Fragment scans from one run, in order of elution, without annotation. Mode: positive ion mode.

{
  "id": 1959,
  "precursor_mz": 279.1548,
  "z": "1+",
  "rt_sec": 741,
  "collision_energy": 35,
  "moz": [129.9775,132.1106,148.0374],
  "intensity": [49,799,1000]
}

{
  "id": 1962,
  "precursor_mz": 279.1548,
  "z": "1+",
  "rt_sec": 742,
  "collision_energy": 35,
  "moz": [86.1061,130.0040,132.0683,148.0655],
  "intensity": [69,53,868,1000]
}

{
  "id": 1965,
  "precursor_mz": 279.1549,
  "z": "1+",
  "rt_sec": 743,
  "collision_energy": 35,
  "moz": [130.0853,132.1049,148.0269],
  "intensity": [45,848,1000]
}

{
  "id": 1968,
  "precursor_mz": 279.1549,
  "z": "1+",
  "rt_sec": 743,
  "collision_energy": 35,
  "moz": [130.0863,132.0967,148.0835],
  "intensity": [48,817,1000]
}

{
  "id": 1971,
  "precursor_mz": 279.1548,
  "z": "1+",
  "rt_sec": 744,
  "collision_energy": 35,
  "moz": [130.0426,132.0895,148.0507],
  "intensity": [45,796,1000]
}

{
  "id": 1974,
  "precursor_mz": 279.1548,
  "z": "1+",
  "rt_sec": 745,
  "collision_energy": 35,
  "moz": [130.1131,132.0882,148.0019],
  "intensity": [55,834,1000]
}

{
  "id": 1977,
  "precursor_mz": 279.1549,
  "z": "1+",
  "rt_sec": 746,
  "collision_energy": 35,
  "moz": [86.1015,130.0669,132.0861,148.1230],
  "intensity": [70,41,843,1000]
}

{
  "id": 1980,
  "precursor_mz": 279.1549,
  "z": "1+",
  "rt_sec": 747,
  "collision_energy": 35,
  "moz": [86.1034,130.0941,132.0901,148.0519],
  "intensity": [60,47,855,1000]
}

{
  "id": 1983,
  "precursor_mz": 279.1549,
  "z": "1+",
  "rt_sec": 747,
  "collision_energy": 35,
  "moz": [130.0562,132.1078,148.1292,232.9632],
  "intensity": [50,823,1000,44]
}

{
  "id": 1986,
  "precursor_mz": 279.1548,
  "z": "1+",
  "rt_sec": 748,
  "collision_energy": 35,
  "moz": [129.9723,132.0890,148.0408,232.9160],
  "intensity": [55,852,1000,76]
}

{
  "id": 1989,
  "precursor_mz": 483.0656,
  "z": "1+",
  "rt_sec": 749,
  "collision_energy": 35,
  "moz": [334.0228,335.0214,335.9771],
  "intensity": [139,1000,43]
}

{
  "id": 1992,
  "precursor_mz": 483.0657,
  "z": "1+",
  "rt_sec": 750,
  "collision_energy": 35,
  "moz": [334.0655,335.0398,336.0515],
  "intensity": [102,1000,53]
}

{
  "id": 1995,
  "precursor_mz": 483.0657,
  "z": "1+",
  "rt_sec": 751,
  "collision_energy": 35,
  "moz": [272.9730,334.2540,335.0305],
  "intensity": [44,132,1000]
}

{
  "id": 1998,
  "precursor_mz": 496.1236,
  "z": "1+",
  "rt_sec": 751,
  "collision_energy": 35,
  "moz": [193.1044,322.1057,323.1844,367.0712,368.1198],
  "intensity": [271,1000,114,795,98]
}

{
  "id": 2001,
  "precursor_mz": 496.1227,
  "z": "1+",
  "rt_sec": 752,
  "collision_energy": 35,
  "moz": [193.1506,322.1094,323.1883,367.0776,368.1076],
  "intensity": [289,1000,97,850,98]
}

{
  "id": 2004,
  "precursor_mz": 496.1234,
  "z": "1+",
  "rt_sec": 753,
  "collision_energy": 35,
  "moz": [193.0662,322.1071,323.1995,367.0775,368.0986],
  "intensity": [254,1000,101,842,94]
}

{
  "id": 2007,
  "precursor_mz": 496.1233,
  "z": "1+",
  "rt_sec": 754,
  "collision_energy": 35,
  "moz": [193.1477,322.0441,323.1767,367.0449,368.0097],
  "intensity": [255,1000,95,823,89]
}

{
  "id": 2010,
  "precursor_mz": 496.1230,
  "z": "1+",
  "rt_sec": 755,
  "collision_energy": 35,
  "moz": [193.1032,322.0765,323.1728,367.0695,368.0663],
  "intensity": [273,1000,97,809,74]
}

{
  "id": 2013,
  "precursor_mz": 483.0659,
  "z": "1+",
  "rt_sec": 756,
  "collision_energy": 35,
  "moz": [334.9738],
  "intensity": [1000]
}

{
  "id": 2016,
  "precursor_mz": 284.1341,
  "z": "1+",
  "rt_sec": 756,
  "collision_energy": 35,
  "moz": [87.1215,105.0393,265.2894],
  "intensity": [199,1000,41]
}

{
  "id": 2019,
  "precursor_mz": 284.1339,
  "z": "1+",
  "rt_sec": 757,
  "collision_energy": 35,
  "moz": [87.0354,105.1140],
  "intensity": [207,1000]
}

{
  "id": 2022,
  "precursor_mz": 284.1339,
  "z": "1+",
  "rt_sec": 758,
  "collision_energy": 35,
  "moz": [105.0815,266.1746,266.8543],
  "intensity": [1000,122,322]
}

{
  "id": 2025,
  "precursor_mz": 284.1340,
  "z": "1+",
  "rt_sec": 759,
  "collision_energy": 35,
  "moz": [87.0657,105.0599],
  "intensity": [191,1000]
}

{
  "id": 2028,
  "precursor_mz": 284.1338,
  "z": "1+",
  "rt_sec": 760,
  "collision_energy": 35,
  "moz": [87.0940,105.0478,265.8047,266.7188],
  "intensity": [208,1000,69,428]
}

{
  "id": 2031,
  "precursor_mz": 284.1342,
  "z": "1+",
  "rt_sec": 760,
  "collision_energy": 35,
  "moz": [105.0067],
  "intensity": [1000]
}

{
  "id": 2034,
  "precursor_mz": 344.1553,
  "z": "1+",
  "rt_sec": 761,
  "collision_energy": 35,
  "moz": [164.9493,194.8879,294.9804,325.9625,326.7169],
  "intensity": [81,84,1000,46,343]
}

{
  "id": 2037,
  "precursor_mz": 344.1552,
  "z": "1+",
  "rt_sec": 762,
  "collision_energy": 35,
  "moz": [164.8673,195.0289,294.9844],
  "intensity": [79,64,1000]
}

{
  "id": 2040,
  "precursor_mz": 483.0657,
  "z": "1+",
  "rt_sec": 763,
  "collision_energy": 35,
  "moz": [335.0100,336.0866],
  "intensity": [1000,54]
}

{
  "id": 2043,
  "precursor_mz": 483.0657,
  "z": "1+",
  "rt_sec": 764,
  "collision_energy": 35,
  "moz": [335.0007],
  "intensity": [1000]
}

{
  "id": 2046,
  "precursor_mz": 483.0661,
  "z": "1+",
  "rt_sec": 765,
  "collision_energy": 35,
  "moz": [334.9542,336.0604],
  "intensity": [1000,42]
}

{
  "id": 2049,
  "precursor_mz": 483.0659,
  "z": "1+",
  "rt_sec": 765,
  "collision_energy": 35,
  "moz": [335.0078],
  "intensity": [1000]
}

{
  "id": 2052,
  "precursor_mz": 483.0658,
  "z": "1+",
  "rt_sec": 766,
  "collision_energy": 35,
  "moz": [272.9885,335.0045,336.0299],
  "intensity": [41,1000,56]
}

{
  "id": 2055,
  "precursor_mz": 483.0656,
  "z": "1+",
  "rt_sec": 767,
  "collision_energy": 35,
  "moz": [334.9993,336.0472],
  "intensity": [1000,47]
}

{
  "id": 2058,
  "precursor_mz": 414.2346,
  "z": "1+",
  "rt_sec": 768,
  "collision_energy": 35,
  "moz": [172.1514,189.1401,226.1477,246.2243,272.1160,284.2010,311.2050,337.2293,338.2186,354.2649,355.2101,372.2314,396.2350,397.2766],
  "intensity": [93,341,217,41,47,53,102,1000,196,71,120,59,844,168]
}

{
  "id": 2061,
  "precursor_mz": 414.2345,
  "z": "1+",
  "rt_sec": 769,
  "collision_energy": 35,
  "moz": [172.1205,189.1282,226.1270,272.2243,311.2275,337.1798,338.2805,354.2372,355.2333,372.1848,396.2021,397.3194],
  "intensity": [92,337,188,52,114,1000,198,54,108,54,850,207]
}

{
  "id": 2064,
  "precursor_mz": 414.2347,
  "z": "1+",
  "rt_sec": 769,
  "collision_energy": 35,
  "moz": [141.1626,189.1122,226.1375,272.1804,284.2376,311.1936,337.2088,338.2755,354.2149,355.1817,396.2308,397.3401],
  "intensity": [42,340,179,44,43,74,1000,230,46,132,915,215]
}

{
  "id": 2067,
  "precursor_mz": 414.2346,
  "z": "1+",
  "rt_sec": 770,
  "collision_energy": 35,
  "moz": [172.1734,189.1064,226.0512,272.1541,311.2969,337.1567,338.2867,355.2415,396.2532,397.3589],
  "intensity": [74,302,181,46,118,1000,151,107,750,155]
}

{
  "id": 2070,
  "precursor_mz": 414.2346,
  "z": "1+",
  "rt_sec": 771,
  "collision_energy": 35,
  "moz": [172.1936,189.0840,226.1064,272.1506,284.2520,311.2800,337.1468,338.1579,354.3076,355.3257,372.2730,396.2448,397.2853],
  "intensity": [78,317,214,48,49,123,1000,192,44,147,61,846,175]
}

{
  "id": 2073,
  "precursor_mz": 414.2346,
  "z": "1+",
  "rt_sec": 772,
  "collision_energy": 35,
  "moz": [172.1888,189.2426,226.1771,311.2284,337.1775,338.2040,341.1948,354.2368,355.2240,372.2442,396.2086,397.2762],
  "intensity": [86,329,216,89,1000,164,43,49,113,68,834,168]
}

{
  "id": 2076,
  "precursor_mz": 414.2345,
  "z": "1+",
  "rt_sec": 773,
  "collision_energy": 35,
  "moz": [141.0459,172.1284,189.1298,226.0672,311.2422,337.1685,338.3284,354.2672,355.1566,372.3397,396.2606,397.2517],
  "intensity": [45,89,355,188,94,1000,176,48,137,42,872,188]
}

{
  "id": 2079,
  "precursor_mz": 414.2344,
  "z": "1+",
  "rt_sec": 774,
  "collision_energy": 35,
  "moz": [141.1642,172.2080,182.1737,189.0828,226.1335,272.0889,284.1765,311.2296,337.2077,338.3286,354.4002,355.3275,372.3425,396.2813,397.2816],
  "intensity": [43,95,41,353,251,41,43,102,1000,189,69,104,52,863,178]
}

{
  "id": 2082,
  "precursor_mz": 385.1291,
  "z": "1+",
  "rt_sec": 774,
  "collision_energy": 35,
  "moz": [134.0488,136.0557,232.1023,250.0285,251.1429],
  "intensity": [397,709,71,1000,93]
}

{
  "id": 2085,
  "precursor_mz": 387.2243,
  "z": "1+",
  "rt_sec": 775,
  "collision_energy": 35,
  "moz": [134.1165,136.0881,155.0467,172.1697,189.0834,199.1313,250.1494,251.0406,252.1769,270.1182,284.2231,325.2166,328.2454,343.2497,344.3054,369.2185,370.2609],
  "intensity": [45,88,253,120,458,196,55,88,41,41,71,101,89,1000,168,498,103]
}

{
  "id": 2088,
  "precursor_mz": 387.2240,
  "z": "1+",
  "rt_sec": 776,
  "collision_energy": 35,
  "moz": [136.1726,155.1343,172.1191,189.1088,190.1560,199.1157,250.1241,251.0803,252.1151,270.2567,272.2463,284.2983,325.1982,328.2311,343.1813,344.2049,369.2643,370.3593],
  "intensity": [82,219,153,473,51,235,60,92,41,48,41,65,103,83,1000,228,573,102]
}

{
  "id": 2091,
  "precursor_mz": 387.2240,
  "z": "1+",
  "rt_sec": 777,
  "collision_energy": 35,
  "moz": [136.1129,155.0691,172.1963,189.0773,190.1813,199.0858,251.1065,284.2339,325.1919,328.2599,343.1639,344.1788,369.2224,370.3319],
  "intensity": [56,220,121,428,56,196,41,72,91,99,1000,160,548,91]
}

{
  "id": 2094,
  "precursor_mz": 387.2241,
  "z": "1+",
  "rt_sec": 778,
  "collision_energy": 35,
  "moz": [155.0171,172.2065,189.1473,199.1913,272.1700,284.2146,325.2917,328.2738,343.2129,344.1730,369.2228,370.3064],
  "intensity": [286,130,471,219,44,71,101,84,1000,153,444,77]
}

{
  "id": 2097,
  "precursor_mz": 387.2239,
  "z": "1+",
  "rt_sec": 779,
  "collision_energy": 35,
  "moz": [155.1230,172.2230,189.0752,190.1206,199.1693,272.0590,284.3549,296.2756,325.2932,328.2677,343.1999,344.2911,369.1712,370.2178],
  "intensity": [245,95,437,46,203,42,54,47,85,86,1000,158,458,110]
}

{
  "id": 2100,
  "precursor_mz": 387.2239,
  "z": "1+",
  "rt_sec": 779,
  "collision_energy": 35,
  "moz": [155.1926,172.0827,189.1135,199.1107,270.1389,272.2142,284.1470,296.0999,325.3540,328.1792,343.1974,344.3091,369.2612,370.3721],
  "intensity": [232,115,416,200,42,49,67,41,95,77,1000,141,486,111]
}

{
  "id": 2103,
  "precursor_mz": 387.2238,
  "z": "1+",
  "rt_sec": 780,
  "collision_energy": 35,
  "moz": [155.1449,172.0711,189.1916,190.1775,199.1174,270.2009,284.1506,325.1750,328.2091,343.2375,344.2473,369.2541,370.3750],
  "intensity": [264,139,483,44,217,46,77,98,104,1000,183,470,98]
}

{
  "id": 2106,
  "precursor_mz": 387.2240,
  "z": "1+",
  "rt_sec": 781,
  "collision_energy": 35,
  "moz": [155.1199,172.1910,189.1717,190.2318,199.1151,272.1565,284.2730,325.3150,328.2435,343.1826,344.2368,369.2726,370.2778],
  "intensity": [215,123,443,43,193,43,52,91,86,1000,152,468,98]
}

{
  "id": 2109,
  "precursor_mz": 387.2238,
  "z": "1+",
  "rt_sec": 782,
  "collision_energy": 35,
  "moz": [155.0906,172.1248,189.0778,190.1874,199.0711,270.2005,284.2090,296.2738,325.1793,328.2596,343.2344,344.2383,351.2279,369.1719,370.2704],
  "intensity": [253,142,438,45,208,48,72,48,88,97,1000,189,45,538,116]
}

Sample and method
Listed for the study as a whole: Lotus japonicus, blank sample
MS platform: LTQ-FT (Thermo Fisher Scientific)
Sample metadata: ecotype: MG-20; tissue: flower; organism: Lotus japonicus
Dataset: Lotus japonicus flower metabolite analysis
